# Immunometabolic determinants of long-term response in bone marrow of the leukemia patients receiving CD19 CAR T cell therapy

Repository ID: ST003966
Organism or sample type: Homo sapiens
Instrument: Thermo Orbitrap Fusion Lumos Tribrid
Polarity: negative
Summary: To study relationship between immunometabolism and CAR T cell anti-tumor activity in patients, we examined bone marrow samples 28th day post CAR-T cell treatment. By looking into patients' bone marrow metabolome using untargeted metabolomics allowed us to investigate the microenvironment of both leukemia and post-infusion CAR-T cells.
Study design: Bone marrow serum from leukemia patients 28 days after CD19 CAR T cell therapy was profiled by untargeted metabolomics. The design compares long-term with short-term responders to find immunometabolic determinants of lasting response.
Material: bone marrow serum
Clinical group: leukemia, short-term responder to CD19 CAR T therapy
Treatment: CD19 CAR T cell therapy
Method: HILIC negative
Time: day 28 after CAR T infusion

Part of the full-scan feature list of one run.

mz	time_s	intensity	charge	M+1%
465.1631	545	1.3e5	-	-
186.1248	545	1.4e6	1	8
247.0936	545	3.2e5	-	-
268.1279	545	2.6e5	1	9
369.9830	545	8.3e4	-	-
341.9997	546	7.9e5	1	11
348.0010	546	3.5e5	-	-
258.0384	546	1.4e5	-	-
612.7689	546	1.3e5	-	-
351.0570	546	3.4e5	-	-
300.0051	546	2.8e5	1	8
544.2039	546	1.3e5	-	-
373.0390	546	9.2e4	-	-
484.1767	547	2.9e5	2	51
96.9762	547	2.8e5	-	-
386.2160	547	1.9e5	1	17
461.9652	547	1.7e5	1	17
103.0401	547	3.2e5	-	-
304.1151	547	1.3e5	-	-
229.0830	547	1.3e5	-	-
172.1092	548	5.3e5	1	8
245.9837	548	9.1e4	-	-
185.0568	548	4.6e5	-	-
78.9590	548	3.5e5	-	-
225.0493	548	2.8e5	-	-
327.0584	548	2.0e5	-	-
254.1123	548	1.1e5	-	-
266.0881	548	1.1e5	-	-
303.0835	548	1.1e5	-	-
347.0029	548	9.0e4	-	-
285.0729	548	8.4e4	-	-
632.2057	548	8.4e4	-	-
203.0673	549	6.8e5	1	8
334.1258	549	2.6e5	-	-
309.1709	549	1.4e5	1	19
383.1196	549	1.3e5	-	-
156.9974	549	1.2e5	-	-
653.2682	549	1.2e5	2	76
503.1624	549	7.9e4	-	-
293.1759	549	9.5e5	1	18
159.1139	549	5.8e5	1	7
563.2118	549	1.4e5	-	-
241.1170	549	1.3e5	-	-
171.0411	550	2.6e5	-	-
211.0336	550	9.5e4	-	-
271.0572	550	8.9e4	-	-
289.0678	550	8.0e4	-	-
256.0939	550	4.5e5	-	-
145.0618	550	4.1e5	-	-
128.0353	550	3.6e5	-	-
378.0896	550	2.5e5	-	-
242.1762	550	1.4e5	1	15
303.1311	550	1.4e5	-	-
217.0829	550	1.1e5	-	-
394.0634	550	1.1e5	-	-
300.1201	550	9.2e4	-	-
416.0457	551	1.0e5	-	-
247.0936	551	9.8e4	-	-
155.0017	551	4.8e5	-	-
187.1201	551	3.8e5	1	7
255.0599	551	1.0e5	-	-
269.1232	551	1.0e5	-	-
233.0779	552	5.1e5	1	8
178.9727	552	1.5e5	-	-
337.0646	552	1.3e5	-	-
355.0884	552	8.8e4	-	-
96.9696	553	6.3e5	-	-
145.0506	553	9.1e4	-	-
317.1104	553	4.7e5	-	-
203.0673	553	4.1e5	-	-
731.3191	553	2.8e5	2	73
333.0594	554	7.6e5	1	10
236.1054	554	2.2e5	1	19
221.1547	554	2.0e5	1	13
263.9399	554	1.2e5	-	-
244.1302	554	1.0e5	-	-
315.1675	554	8.4e4	-	-
221.0307	554	7.9e4	-	-
280.0431	554	5.3e5	1	7
201.0517	554	2.8e5	-	-
302.0251	554	1.6e5	-	-
241.0443	554	1.0e5	-	-
219.0622	554	8.5e4	-	-
255.1075	555	1.0e6	1	9
337.1107	555	1.3e5	-	-
189.1245	555	8.0e4	-	-
350.1559	555	7.7e4	-	-
112.9373	555	1.2e6	-	-
369.1980	555	1.1e6	1	13
293.0633	555	3.4e5	-	-
347.2162	555	2.7e5	-	-
156.0778	555	2.2e5	-	-
521.3282	555	1.5e5	-	-
174.1014	555	1.3e5	-	-
114.9330	555	1.2e5	-	-
271.0814	555	1.1e5	-	-
451.2015	555	9.6e4	-	-
341.1920	556	3.8e5	-	-
260.0888	556	2.7e5	1	11
259.0224	556	2.0e5	-	-
